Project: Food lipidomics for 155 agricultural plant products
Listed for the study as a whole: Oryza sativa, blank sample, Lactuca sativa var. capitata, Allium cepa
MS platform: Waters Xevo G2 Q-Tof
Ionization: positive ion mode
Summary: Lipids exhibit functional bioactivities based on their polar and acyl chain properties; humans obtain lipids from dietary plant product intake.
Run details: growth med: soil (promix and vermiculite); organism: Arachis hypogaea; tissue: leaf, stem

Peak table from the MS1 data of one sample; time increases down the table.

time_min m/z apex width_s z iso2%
5.62 125.109 3.9e2 20 - -
5.62 666.608 3.4e2 11 - -
5.65 171.147 6.0e2 7 - -
5.65 111.093 5.7e2 12 - -
5.65 445.370 5.3e2 9 - -
5.65 689.493 5.1e2 22 - -
5.65 643.523 5.1e2 14 - -
5.67 859.641 1.6e3 7 - -
5.67 575.502 1.5e3 40 - -
5.67 576.505 9.8e2 7 - -
5.67 392.283 4.0e2 9 - -
5.67 717.516 4.0e2 18 - -
5.67 139.125 3.4e2 17 - -
5.69 1044.769 1.9e3 6 - -
5.69 886.652 1.2e3 19 - -
5.69 705.619 6.2e2 11 - -
5.69 993.611 5.1e2 12 - -
5.69 169.136 4.9e2 15 - -
5.69 171.155 4.2e2 23 - -
5.71 886.545 7.7e2 13 - -
5.74 995.782 1.9e3 12 1 -
5.74 789.627 6.4e2 11 - -
5.74 1073.808 3.3e2 7 - -
5.75 916.545 5.0e2 5 - -
5.75 129.103 3.9e2 16 - -
5.77 784.577 1.5e3 28 1 -
5.77 781.550 7.6e2 6 - -
5.77 338.341 5.2e2 3 - -
5.77 598.470 3.7e2 10 - -
5.79 1051.714 7.3e2 10 - -
5.79 861.635 5.2e2 9 - -
5.79 757.579 4.0e2 14 - -
5.82 1192.849 1.7e3 7 - -
5.82 992.614 1.6e3 29 - -
5.82 688.495 1.1e3 9 - -
5.82 567.464 8.4e2 12 - -
5.82 567.437 4.8e2 17 - -
5.82 706.637 4.2e2 11 - -
5.84 859.636 1.8e3 8 - -
5.84 1057.722 1.6e3 9 - -
5.84 1094.819 1.3e3 7 - -
5.84 1093.802 6.0e2 7 - -
5.84 673.465 5.9e2 17 - -
5.84 845.710 5.7e2 11 - -
5.84 576.511 4.8e2 9 - -
5.84 692.643 4.2e2 12 - -
5.88 691.510 1.4e3 34 - -
5.88 430.377 9.0e2 13 - -
5.88 877.582 3.8e2 20 - -
5.90 1002.760 1.7e3 5 - -
5.90 429.376 1.5e3 34 - -
5.93 863.657 1.2e3 9 - -
5.93 724.689 1.0e3 8 - -
5.93 895.561 8.9e2 25 - -
5.93 586.555 7.3e2 6 - -
5.93 427.380 6.4e2 20 - -
5.93 812.659 6.2e2 9 - -
5.93 716.500 6.1e2 13 - -
5.93 407.280 5.3e2 12 - -
5.93 907.529 4.2e2 13 - -
5.93 926.736 3.5e2 18 - -
5.96 611.480 1.0e3 12 - -
5.96 839.674 1.0e3 7 - -
5.96 887.507 7.8e2 10 - -
5.96 692.513 7.2e2 12 - -
5.96 802.635 6.8e2 11 - -
5.96 763.600 5.0e2 8 - -
5.98 149.023 1.2e3 20 - -
5.98 1028.783 8.0e2 15 - -
5.98 600.572 7.6e2 13 - -
5.98 914.739 6.9e2 4 - -
5.98 898.758 5.3e2 6 - -
6.00 391.285 1.4e3 40 - -
6.00 869.667 1.3e3 15 - -
6.00 516.513 9.8e2 7 - -
6.00 575.513 6.7e2 11 - -
6.00 811.684 6.2e2 7 - -
6.00 689.506 3.5e2 15 - -
6.03 1060.789 2.0e3 7 - -
6.03 845.685 1.2e3 24 - -
6.03 717.517 8.5e2 15 - -
6.03 128.110 3.9e2 15 - -
6.03 712.508 3.4e2 18 - -
6.07 257.228 4.0e2 9 - -
6.09 279.164 4.6e2 21 - -
6.09 697.474 4.2e2 32 - -
6.14 737.475 1.6e3 10 - -
6.14 872.810 9.1e2 14 - -
6.14 876.596 7.1e2 7 - -
6.14 673.486 5.3e2 14 - -
6.14 217.197 4.7e2 29 - -
6.14 229.125 4.7e2 10 - -
6.14 191.181 4.3e2 16 - -
6.17 797.668 1.7e3 17 - -
6.17 1024.794 1.6e3 13 - -
6.17 870.535 7.1e2 18 - -
6.17 419.302 6.9e2 10 - -
6.17 898.721 6.8e2 12 - -
6.17 852.675 5.7e2 6 - -
6.17 507.479 4.9e2 14 - -
6.17 885.562 3.7e2 22 - -
6.20 165.129 1.8e3 8 - -
6.20 171.151 6.7e2 15 - -
6.20 111.094 4.0e2 27 - -
6.24 692.615 1.8e3 9 - -
6.24 630.578 1.4e3 10 - -
6.24 712.489 1.1e3 33 1 -
6.24 149.931 9.6e2 47 - -
6.27 620.576 1.6e3 7 - -
6.27 1075.823 1.6e3 12 1 -
6.27 893.557 1.5e3 20 - -
6.27 695.464 5.1e2 24 - -
6.27 1171.875 4.5e2 11 - -
6.27 177.166 4.2e2 36 - -
6.27 708.612 3.6e2 11 - -
6.30 570.523 1.7e3 5 - -
6.30 931.592 6.7e2 12 1 -
6.30 680.620 6.2e2 14 - -
6.30 654.438 4.7e2 8 - -
6.30 673.471 4.2e2 15 - -
6.32 586.594 1.9e3 7 - -
6.32 551.557 1.5e3 7 - -
6.32 587.590 8.3e2 6 - -
6.32 392.284 5.2e2 24 - -
6.32 430.377 4.2e2 13 - -
6.35 744.594 1.6e3 7 - -
6.35 575.508 1.4e3 11 - -
6.35 780.562 7.0e2 18 - -
6.35 785.610 6.5e2 9 - -
6.37 831.667 9.9e2 7 - -
6.37 581.463 9.8e2 11 - -
6.37 760.592 8.1e2 26 - -
6.37 716.525 8.0e2 8 - -
6.37 712.645 7.3e2 13 - -
6.37 1062.764 6.6e2 6 - -
6.37 675.611 5.7e2 8 - -
6.37 714.677 5.7e2 6 - -
6.37 869.678 3.5e2 5 - -
6.39 823.688 5.5e2 6 - -
6.39 427.385 3.8e2 10 - -
6.41 1058.833 1.1e3 7 - -
6.41 832.246 1.0e3 4 1 97
6.41 565.528 5.1e2 4 - -
6.41 203.180 4.8e2 34 - -
6.41 611.487 3.7e2 7 - -
6.41 750.636 3.5e2 7 - -
6.43 1029.764 1.1e3 7 - -
6.43 594.549 6.2e2 8 - -
6.43 577.512 5.8e2 7 - -
6.43 757.547 4.2e2 10 - -
6.43 717.646 3.9e2 7 - -
6.44 205.156 3.4e2 9 - -
6.46 614.596 1.6e3 6 - -
6.46 190.955 9.2e2 6 - -
6.46 183.149 6.7e2 4 - -
6.46 461.386 5.9e2 18 - -
6.46 427.379 5.0e2 15 - -
6.46 750.621 4.8e2 6 - -
6.46 169.126 4.7e2 7 - -
6.46 169.138 3.5e2 7 - -
6.46 781.537 3.3e2 7 - -
6.47 614.580 1.9e3 7 1 -
6.47 551.432 1.2e3 12 - -
6.47 783.570 5.3e2 6 - -
6.47 621.566 5.0e2 10 - -
6.47 907.522 3.6e2 8 - -
6.47 757.566 3.4e2 9 - -
6.47 913.750 3.3e2 12 - -
6.48 1050.823 1.7e3 9 1 -
6.48 567.551 1.6e3 5 - -
6.48 549.545 1.1e3 7 1 -
6.48 706.637 1.0e3 7 - -
6.48 581.474 1.0e3 4 - -
6.48 1446.952 9.1e2 11 - -
6.48 631.533 8.6e2 5 - -
6.48 673.482 6.5e2 15 - -
6.48 569.444 6.2e2 9 - -
6.48 868.682 4.4e2 9 - -
6.50 781.633 1.5e3 10 - -
6.50 863.677 1.4e3 6 - -
6.50 584.582 1.1e3 4 - -
6.50 429.375 1.0e3 19 - -
6.50 582.451 6.7e2 9 - -
6.50 784.582 6.5e2 9 - -
6.50 764.610 6.4e2 8 - -
6.50 718.527 5.9e2 15 - -
6.50 167.037 3.3e2 12 - -
6.52 749.624 1.3e3 14 - -
6.52 772.277 1.3e3 6 - -
6.52 429.322 1.1e3 6 - -
6.52 784.665 1.1e3 6 1 -
6.52 716.513 9.5e2 9 - -
6.52 760.579 9.0e2 11 - -
6.52 301.218 6.4e2 10 - -
6.52 747.643 5.0e2 8 - -
6.52 766.638 4.5e2 10 - -
6.52 128.108 3.8e2 22 - -
6.52 887.742 3.2e2 7 - -
6.54 572.542 1.0e3 4 - -
6.54 1445.938 8.5e2 10 - -
